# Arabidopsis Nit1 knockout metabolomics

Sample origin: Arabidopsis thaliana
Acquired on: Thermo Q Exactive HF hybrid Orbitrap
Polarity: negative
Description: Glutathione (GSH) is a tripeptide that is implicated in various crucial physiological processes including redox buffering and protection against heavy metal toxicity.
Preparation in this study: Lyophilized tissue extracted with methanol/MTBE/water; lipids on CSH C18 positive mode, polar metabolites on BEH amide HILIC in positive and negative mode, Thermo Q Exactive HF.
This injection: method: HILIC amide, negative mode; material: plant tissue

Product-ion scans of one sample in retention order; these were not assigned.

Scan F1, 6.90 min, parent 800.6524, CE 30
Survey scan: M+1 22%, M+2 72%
medium, 8-33% | 212.921, 296.883, 380.844
tall, >33% | 128.959

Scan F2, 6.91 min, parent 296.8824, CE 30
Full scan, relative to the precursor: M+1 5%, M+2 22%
tall, >33% | 128.959

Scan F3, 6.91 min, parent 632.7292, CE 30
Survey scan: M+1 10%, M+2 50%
short, <8% | 212.921
medium, 8-33% | 296.882
tall, >33% | 128.959

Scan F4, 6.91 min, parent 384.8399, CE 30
short, <8% | 51.570, 55.474, 55.753, 59.120, 100.081, 106.454, 126.563, 149.286
tall, >33% | 128.959, 130.956

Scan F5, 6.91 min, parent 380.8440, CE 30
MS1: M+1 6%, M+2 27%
tall, >33% | 128.959

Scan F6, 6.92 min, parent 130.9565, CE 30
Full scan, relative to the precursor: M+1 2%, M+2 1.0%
tall, >33% | 58.520, 60.549, 61.808, 71.951, 85.886, 117.461, 118.241, 120.716

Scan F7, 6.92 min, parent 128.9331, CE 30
tall, >33% | 55.012, 67.977, 70.020, 72.078, 90.928, 94.907, 96.923, 99.102, 102.033, 112.891, 114.003, 116.842, 117.850

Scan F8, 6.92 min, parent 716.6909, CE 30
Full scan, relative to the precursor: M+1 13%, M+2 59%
short, <8% | 212.921, 380.844
medium, 8-33% | 296.883
tall, >33% | 128.959

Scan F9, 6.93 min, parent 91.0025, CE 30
tall, >33% | 50.428, 52.710, 59.715, 83.431, 84.528, 88.126

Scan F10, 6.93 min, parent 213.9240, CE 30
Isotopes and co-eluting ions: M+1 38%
short, <8% | 128.013, 162.957
medium, 8-33% | 128.959
tall, >33% | 129.962, 130.086

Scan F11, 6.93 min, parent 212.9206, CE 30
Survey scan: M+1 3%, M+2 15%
tall, >33% | 128.959

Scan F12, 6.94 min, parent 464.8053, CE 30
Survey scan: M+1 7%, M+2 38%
short, <8% | 212.763, 212.790, 212.921
tall, >33% | 128.959

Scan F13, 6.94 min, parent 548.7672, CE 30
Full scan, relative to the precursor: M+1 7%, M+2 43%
short, <8% | 212.921, 296.882
tall, >33% | 128.959

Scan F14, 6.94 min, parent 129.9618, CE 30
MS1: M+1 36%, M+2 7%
tall, >33% | 84.955, 86.386, 102.582

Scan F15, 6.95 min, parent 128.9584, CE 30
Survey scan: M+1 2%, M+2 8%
tall, >33% | 97.308

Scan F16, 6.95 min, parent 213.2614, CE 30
tall, >33% | 128.959

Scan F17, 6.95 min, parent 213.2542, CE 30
short, <8% | 64.969
tall, >33% | 128.959

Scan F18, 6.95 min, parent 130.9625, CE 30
tall, >33% | 50.554, 50.588, 57.258, 76.305, 80.103

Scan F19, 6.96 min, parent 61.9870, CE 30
tall, >33% | 61.987

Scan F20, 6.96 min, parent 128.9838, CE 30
tall, >33% | 80.599, 80.829, 117.592

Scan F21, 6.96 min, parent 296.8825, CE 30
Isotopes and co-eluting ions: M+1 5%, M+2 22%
tall, >33% | 128.959

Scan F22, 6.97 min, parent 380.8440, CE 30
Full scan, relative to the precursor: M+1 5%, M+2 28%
tall, >33% | 128.959

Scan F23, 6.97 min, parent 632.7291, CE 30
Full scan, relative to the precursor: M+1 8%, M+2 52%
short, <8% | 212.920, 213.977
medium, 8-33% | 296.883
tall, >33% | 128.959

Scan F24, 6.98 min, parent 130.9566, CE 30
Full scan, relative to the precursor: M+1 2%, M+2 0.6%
tall, >33% | 66.014, 70.753, 71.485, 93.405, 94.496

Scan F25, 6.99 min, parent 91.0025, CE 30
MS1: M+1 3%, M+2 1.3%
tall, >33% | 62.765, 75.649

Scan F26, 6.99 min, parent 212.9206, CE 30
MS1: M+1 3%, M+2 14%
short, <8% | 118.849
medium, 8-33% | 64.969
tall, >33% | 128.958

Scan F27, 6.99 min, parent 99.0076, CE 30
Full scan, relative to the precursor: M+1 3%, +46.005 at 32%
medium, 8-33% | 79.896, 83.559, 99.008
tall, >33% | 71.013

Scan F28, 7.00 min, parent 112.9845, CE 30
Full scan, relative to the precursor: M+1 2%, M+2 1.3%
tall, >33% | 51.660

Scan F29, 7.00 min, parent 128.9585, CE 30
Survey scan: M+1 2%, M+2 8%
tall, >33% | 52.887, 54.619, 59.510, 67.018, 100.441

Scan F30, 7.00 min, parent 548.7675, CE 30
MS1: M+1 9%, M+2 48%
short, <8% | 212.921, 296.882
tall, >33% | 128.959

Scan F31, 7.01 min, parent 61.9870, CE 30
tall, >33% | 61.987

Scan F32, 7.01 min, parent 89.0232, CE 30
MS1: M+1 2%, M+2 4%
medium, 8-33% | 59.013, 61.372
tall, >33% | 89.023

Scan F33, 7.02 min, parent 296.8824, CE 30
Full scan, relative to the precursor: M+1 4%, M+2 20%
tall, >33% | 128.959

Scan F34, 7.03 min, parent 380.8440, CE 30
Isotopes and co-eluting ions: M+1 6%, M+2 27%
tall, >33% | 128.959

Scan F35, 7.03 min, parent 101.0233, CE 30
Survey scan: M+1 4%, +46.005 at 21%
tall, >33% | 55.018, 71.070, 73.028, 101.023

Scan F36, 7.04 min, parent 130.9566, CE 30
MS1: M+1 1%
tall, >33% | 63.991, 65.074, 71.972, 96.123, 106.951

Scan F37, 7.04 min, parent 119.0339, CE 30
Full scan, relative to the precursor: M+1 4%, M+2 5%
medium, 8-33% | 63.827, 64.032, 71.013, 98.471, 111.530
tall, >33% | 59.013

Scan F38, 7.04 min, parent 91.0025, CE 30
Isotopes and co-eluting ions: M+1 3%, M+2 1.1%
tall, >33% | 50.023, 66.918, 77.187, 79.601

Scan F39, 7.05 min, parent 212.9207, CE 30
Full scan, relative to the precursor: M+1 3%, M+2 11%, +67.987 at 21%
short, <8% | 99.990, 147.099
medium, 8-33% | 64.969, 149.116
tall, >33% | 128.959

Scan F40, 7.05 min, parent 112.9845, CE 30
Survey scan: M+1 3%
tall, >33% | 57.910, 68.995, 73.871, 81.547, 85.028, 99.168
